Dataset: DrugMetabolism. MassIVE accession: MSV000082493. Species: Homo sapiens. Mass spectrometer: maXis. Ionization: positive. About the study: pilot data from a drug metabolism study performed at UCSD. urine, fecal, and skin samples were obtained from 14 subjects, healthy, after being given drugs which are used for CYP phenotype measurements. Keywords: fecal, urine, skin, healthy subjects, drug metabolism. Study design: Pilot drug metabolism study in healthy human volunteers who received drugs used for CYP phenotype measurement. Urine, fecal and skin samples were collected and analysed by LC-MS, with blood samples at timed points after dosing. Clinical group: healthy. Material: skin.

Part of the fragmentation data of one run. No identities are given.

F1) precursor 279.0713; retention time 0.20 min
above 50% of base peak	234.9605,279.0710
15-50%	198.9351,216.9486,252.9693
below 15%	149.0565,182.0409,188.9575,199.0455,203.0563,214.9301,217.9473,225.0593,230.9171,233.1509,235.9584,236.9590,240.0169,241.0494,250.9370,251.0743,253.9708,254.9304,257.0949,257.9690,269.0814,270.0874,274.9051

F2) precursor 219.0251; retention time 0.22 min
above 50% of base peak	104.1026,219.0264
below 15%	84.9540,90.9718,128.0214,142.1760,143.0171,147.0107,148.0132,150.0167,151.9899,152.0218,153.1638,155.0820,155.9965,156.0136,158.9938,160.0194,161.0286,167.9933,168.9997,177.0011,177.0225,182.9998,191.0422,195.0527,200.0404,209.0469

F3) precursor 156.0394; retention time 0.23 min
above 50% of base peak	156.0387
15-50%	110.0672
below 15%	86.9729,95.0571,96.9637,98.9675,100.9861,104.9995,110.0078,111.0115,111.0536,112.0454,113.0055,114.0530,120.0229,126.0227,127.0120,127.0384,128.0180,130.0574,130.9996,132.0237,132.9910,135.0277,145.0381,146.0255,147.0279,149.0079

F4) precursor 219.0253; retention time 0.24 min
above 50% of base peak	104.1032,219.0258
below 15%	116.0648,118.0833,128.9997,140.0650,156.1011,158.9758,159.0617,161.0152,161.0308,163.0414,172.0905,177.0084,181.0268,182.9904,189.1337,190.0584,191.0388,195.0101,195.0465,200.0424,200.0957,201.0193,202.1100,209.0522,210.0260,217.0656

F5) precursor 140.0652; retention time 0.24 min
above 50% of base peak	140.0655
15-50%	121.0362
below 15%	79.0167,81.0348,93.0406,95.0566,96.0721,97.0219,105.0147,108.0406,109.0376,110.0081,114.0858,119.0142,122.0233,123.0540,128.0200,128.0415,128.9829,130.0324,130.9975,131.0324,133.0160,137.0263

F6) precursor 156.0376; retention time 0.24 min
above 50% of base peak	156.0375
15-50%	110.0663
below 15%	95.0462,95.0593,97.0202,99.0163,103.9930,105.0171,107.0230,111.0206,112.0492,112.9887,117.0183,119.0345,120.0216,124.0238,126.0208,127.0322,129.0586,130.0604,133.0291,134.0201,135.0299,145.0494,146.0309,147.0313,149.0103,150.9869

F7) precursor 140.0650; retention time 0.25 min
above 50% of base peak	140.0660
15-50%	121.0351
below 15%	90.0099,93.0402,95.0575,96.0116,96.0436,96.0733,96.9676,97.0372,98.9696,111.0251,112.9595,114.0704,115.0089,119.0100,119.0342,120.0225,122.0568,123.0502,126.9667,128.0189,129.9141,132.0331,135.0474,137.0221

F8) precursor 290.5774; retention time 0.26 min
above 50% of base peak	200.0431
below 15%	127.0383,158.9956,161.0281,164.0308,170.0319,182.0317,191.0364,201.0466,209.0478

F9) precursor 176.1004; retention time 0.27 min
above 50% of base peak	159.0743
15-50%	176.0990
below 15%	87.0937,98.9751,113.0644,114.0505,116.0654,119.0441,128.0192,130.0829,133.0047,141.0316,141.0892,143.0135,149.0108,156.0319,157.0139,158.0930,159.9599,160.0768,160.0984,163.0207,164.0284,167.0195

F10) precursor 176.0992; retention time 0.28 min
above 50% of base peak	159.0743
15-50%	113.0668,176.1027
below 15%	85.0206,100.0732,101.0044,113.0117,113.0486,116.0565,116.9901,117.0752,126.0039,129.0959,130.0826,130.0991,133.0452,140.0386,140.0683,146.0194,148.0222,155.0254,158.0821,160.0756,160.0964,163.0081,165.0361,170.0307

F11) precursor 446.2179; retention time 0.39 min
above 50% of base peak	132.0990
15-50%	86.0923
below 15%	88.0309,132.0622,133.1037,149.0535,219.0621,225.9460,233.0434,233.0774,237.0923,267.1711,276.1068,282.0136,331.1152,331.1575,368.9207,373.0093,389.0970,444.1774

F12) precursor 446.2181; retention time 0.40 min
above 50% of base peak	132.0986
15-50%	86.0910
below 15%	87.0945,131.9429,133.0998,136.0568,145.0441,149.0562,152.0540,202.0308,210.9758,215.0975,223.1129,224.9734,233.0710,234.0831,245.9585,250.9168,252.0062,257.1127,271.0817,271.1156,286.0706,300.0854,316.9879,333.0267,371.0898,437.1065

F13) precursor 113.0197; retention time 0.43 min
above 50% of base peak	113.0197
below 15%	113.0623

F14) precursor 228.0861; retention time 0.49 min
above 50% of base peak	149.0579,167.0676,228.0861
15-50%	104.9988,105.0332,110.1047,121.0613,125.0890,150.0480,150.0611,160.9514,166.0458,177.0517,181.0781,184.0602,186.9551,204.9934,209.0692,209.1428,212.1036,213.0769,216.0228
below 15%	106.0305,127.1095,195.0830,197.0437,197.0793,212.0842

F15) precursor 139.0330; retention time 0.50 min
above 50% of base peak	139.0346
below 15%	79.0160,88.9454,97.0608,113.0147,121.0363

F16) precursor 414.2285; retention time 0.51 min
above 50% of base peak	100.1081
below 15%	99.0380,101.1096,135.0374,147.0624,149.0575,153.0511,193.0469,199.1020,201.0368,207.0184,216.0870,235.0835,245.0174,271.0540,273.0936,276.0075,280.0683,315.0464,352.0595,352.9942,387.0524,399.0914,412.1312

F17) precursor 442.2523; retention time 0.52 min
above 50% of base peak	233.0796
15-50%	100.1070
below 15%	97.0278,100.0822,167.9757,178.9631,184.0755,206.9947,229.0756,234.0815,235.0678,244.9681,252.1457,261.1082,262.9658,265.0819,267.0636,270.0065,327.1166,328.9958,329.0317,337.1029,338.1051,345.1475,345.1984,348.0983,368.0026,426.1595

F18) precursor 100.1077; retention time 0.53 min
above 50% of base peak	100.1084
15-50%	83.0809
below 15%	83.0444

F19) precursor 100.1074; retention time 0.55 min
above 50% of base peak	100.1073
15-50%	83.0811

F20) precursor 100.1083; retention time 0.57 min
above 50% of base peak	100.1075
15-50%	83.0791
below 15%	83.0439,84.0817

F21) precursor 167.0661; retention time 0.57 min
above 50% of base peak	120.0775
below 15%	83.0434,84.9517,105.0278,120.9745,121.0778,125.0587,135.0393,143.9973,150.0641,151.0301,153.0296,155.0416,163.0238,167.0674

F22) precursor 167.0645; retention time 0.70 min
above 50% of base peak	120.0766
15-50%	105.0268,167.0641
below 15%	107.0467,109.0216,115.0055,131.0417,134.0282,142.9779,143.9890,149.0551,149.0938,150.0561,163.0249

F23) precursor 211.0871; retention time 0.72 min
above 50% of base peak	149.0562
15-50%	105.0281
below 15%	106.0303,123.0794,126.0525,139.0916,150.0542,152.0668,153.0512,168.0079,170.9113,175.0633,175.0946,184.0331,188.9612

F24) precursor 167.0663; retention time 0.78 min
above 50% of base peak	167.0667
below 15%	84.9550,97.0596,105.0249,125.9810,139.0852,140.0319,141.0539,156.0644,161.9932

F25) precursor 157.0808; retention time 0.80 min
above 50% of base peak	157.0805
below 15%	95.0481,97.0234,99.0237,100.0158,114.0405,115.0423,125.0299,132.9812,133.9447,134.8381,139.0710,145.0162,150.9760,153.9557,153.9867

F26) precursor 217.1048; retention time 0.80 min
above 50% of base peak	217.1035
below 15%	105.0293,125.9781,127.0251,128.0217,136.9176,143.0549,155.0227,160.9943,166.9439,179.0006,195.0489,197.0063,201.0086,208.9559,213.9787,215.0101

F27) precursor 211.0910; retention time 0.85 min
above 50% of base peak	149.0577
15-50%	105.0295,211.0884
below 15%	89.0499,104.9906,106.0290,135.1150,138.9902,149.0814,150.0598,158.9975,174.0283,183.1571,184.9220,187.0057,193.9277,202.0725

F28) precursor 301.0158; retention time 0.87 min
above 50% of base peak	221.0585
15-50%	185.0838,223.0557
below 15%	95.0814,121.0844,145.0867,151.9860,157.0849,167.0702,173.1120,181.0495,186.0898,191.0468,193.0335,194.9316,204.0889,205.0324,222.0585,223.0289,224.0468,225.0301,229.0755,257.2402,272.8453,275.9818,281.0808,289.0371,301.0162

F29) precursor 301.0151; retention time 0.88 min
above 50% of base peak	221.0589
15-50%	186.0886,223.0564,301.0128
below 15%	136.0680,157.0841,173.0146,185.0839,204.0000,204.0283,219.0428,222.0573,245.0920,255.0468,274.0316

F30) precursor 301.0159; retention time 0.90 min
above 50% of base peak	221.0578
15-50%	223.0573
below 15%	149.0537,157.0794,170.0680,181.0506,185.0847,186.0898,187.0883,204.0269,206.0325,212.0841,222.0607,233.0754,253.0050,257.0619,267.9550,269.0987,301.0171

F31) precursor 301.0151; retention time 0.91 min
above 50% of base peak	221.0582
15-50%	223.0540
below 15%	141.0839,157.0815,163.0742,170.0641,185.0811,186.0869,197.0859,202.1007,214.9995,219.0451,221.1139,222.0591,224.0543,301.0189

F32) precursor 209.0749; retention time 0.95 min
above 50% of base peak	149.0580
15-50%	105.0313
below 15%	138.9589,148.0472,169.0479,200.1063,203.0601

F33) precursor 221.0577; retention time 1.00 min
above 50% of base peak	221.0609
15-50%	185.0807
below 15%	163.0698,166.0968,176.0995,178.9960,181.0056,186.0886,191.0782,215.0230

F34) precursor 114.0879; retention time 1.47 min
above 50% of base peak	114.0894
below 15%	90.9440,97.0590,108.9547

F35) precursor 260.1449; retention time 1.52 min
above 50% of base peak	143.1046,180.0889
15-50%	171.0816,217.0674
below 15%	125.0927,132.1091,137.0539,144.0618,144.1094,145.0199,147.1142,151.0691,158.9682,162.0719,170.9709,173.0393,181.0517,187.0375,193.9840,198.1117,199.0611,205.0340,213.0670,215.0379,217.0405,223.0533,223.1176,243.0288

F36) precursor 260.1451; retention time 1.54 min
above 50% of base peak	171.0831,180.0897
15-50%	125.0933,143.1018,181.0965,243.0323
below 15%	105.0260,123.0383,125.0197,127.0985,129.0646,161.0177,162.0834,165.0857,172.0897,185.9566,187.9702,199.0636,200.0780,200.9921,202.9167,217.0796,228.7962,231.0811,233.0093,234.0403,235.0782,237.1107

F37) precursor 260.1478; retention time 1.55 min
above 50% of base peak	180.0899
15-50%	125.0918,143.1017,171.0845
below 15%	100.9649,132.0878,159.0298,162.0718,181.1114,183.9707,184.9888,189.0332,189.0943,199.0592,202.9540,204.0770,217.0763,218.0791,242.0123,242.9418,243.0306,250.0811

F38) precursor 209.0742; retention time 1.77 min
above 50% of base peak	105.0287,149.0573
15-50%	209.0771
below 15%	97.0583,147.0422,161.0267,165.0950,167.0707,183.0681,184.9766

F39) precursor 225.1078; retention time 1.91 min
above 50% of base peak	225.1098
below 15%	95.0404,100.9347,105.0273,109.0627,113.9622,115.0717,123.1136,125.0882,135.1146,141.9557,143.1048,147.0502,147.1216,176.0282,183.0626,183.1039,200.9460,203.0565

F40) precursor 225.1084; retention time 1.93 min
above 50% of base peak	225.1063
15-50%	207.0959
below 15%	87.0395,109.0999,111.0784,137.0577,147.1152,149.0552,149.1483,159.9627,165.1479,167.1041,179.0125,190.9556,202.0278,208.1254,209.1181,209.1637,214.9137,214.9368,215.0136

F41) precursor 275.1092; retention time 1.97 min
above 50% of base peak	275.1082
below 15%	118.0798,127.0683,127.0813,147.1142,169.1228,184.0651,186.0254,187.0275,195.0078,217.1050,221.1122,227.0836,228.1529,230.0306,230.0684,240.1580,253.9575,258.2167,259.1405,263.0551,267.8372

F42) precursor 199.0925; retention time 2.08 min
above 50% of base peak	199.0931
15-50%	181.0863
below 15%	93.0594,97.0593,135.0638,136.0752,138.9234,153.0988,158.0296,161.9893,166.0655,174.9418,182.0902,182.9763,183.0978

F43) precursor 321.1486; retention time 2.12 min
above 50% of base peak	303.1424,321.1524
below 15%	89.0173,133.0818,139.1035,160.9861,163.0649,170.0658,177.1274,189.1017,204.0325,207.0015,207.0946,248.1008,256.1524,261.0507,275.0854,287.9594,296.0917,301.1308,302.1956,303.1021,304.1316,310.2263,313.0763,319.1276,319.1772,319.2274

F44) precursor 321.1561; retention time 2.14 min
above 50% of base peak	321.1524
15-50%	303.1423,319.1294
below 15%	113.0553,125.0546,145.0776,147.0415,170.0580,181.0468,185.9185,188.0399,191.0675,201.0549,220.0923,221.1647,226.0786,246.0236,253.0207,257.0464,260.1708,261.1156,267.0624,269.0654,284.1635,296.0435,297.1924,304.1464,319.1591

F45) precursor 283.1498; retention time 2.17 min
above 50% of base peak	283.1518
below 15%	81.0277,83.0042,89.0536,103.0493,105.0316,123.0542,133.0503,153.0545,177.1134,178.1148,183.0995,214.9577,222.0168,223.0885,225.1082,242.0795,246.0347,251.0814,252.1117,259.0469,261.0271,261.1136,265.1096,265.1392,267.2120,273.0360,281.1379

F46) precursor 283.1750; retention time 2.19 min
above 50% of base peak	89.0547,133.0825
15-50%	177.1093,239.1491
below 15%	105.0302,107.0565,131.9735,134.0845,135.0660,135.0912,151.0762,153.0609,169.0655,175.0763,178.1164,195.1196,203.0795,206.1316,221.1256,235.0418,236.0939,238.1722,248.1751,265.0328,265.1402,267.1615,272.1028,281.1319

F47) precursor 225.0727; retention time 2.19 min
above 50% of base peak	225.0735
below 15%	95.0801,105.0306,145.0967,149.0978,151.1167,153.0860,161.0650,167.1070,171.1168,173.1058,178.9992,181.0445,183.0579,191.0655,200.9637,207.0923,207.1379

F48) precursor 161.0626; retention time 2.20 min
above 50% of base peak	161.0631
below 15%	105.0301,113.0173,115.0751,122.0332,125.0513,126.0403,130.0231,133.0482,138.0461,139.0302,139.0498,145.0156,148.0337,148.0572,149.0430,155.0385

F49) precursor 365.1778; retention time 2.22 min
above 50% of base peak	365.1783
15-50%	347.1657
below 15%	167.0694,179.0566,187.0816,192.0649,201.0358,205.0653,214.0969,226.1082,227.0113,233.0767,243.0690,245.0827,255.0305,265.1041,274.0917,279.1223,291.0715,321.1167,323.2401,327.0552,328.0956,341.9646,343.6507,348.0612,348.1716,363.1111

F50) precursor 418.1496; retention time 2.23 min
above 50% of base peak	303.0845
15-50%	151.0321
below 15%	116.0667,123.0451,171.0729,181.0293,235.0029,237.0759,241.0750,259.1049,261.0551,261.1082,261.1340,263.0824,263.1247,267.0771,278.1308,279.0113,286.0861,292.0966,300.1706,302.0612,306.0973,315.0868,349.1004,374.1247,400.1612,416.1105

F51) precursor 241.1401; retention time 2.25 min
above 50% of base peak	241.1398
15-50%	235.0494
below 15%	117.0911,125.0460,128.0312,133.9569,135.0766,141.0868,163.1056,177.0037,178.9888,179.0159,179.1497,180.0196,183.0992,184.0663,186.0648,199.0289,207.1363,217.0402,219.0308,223.0914,223.1340,225.1492,231.0464,235.0171,237.0512,239.1230
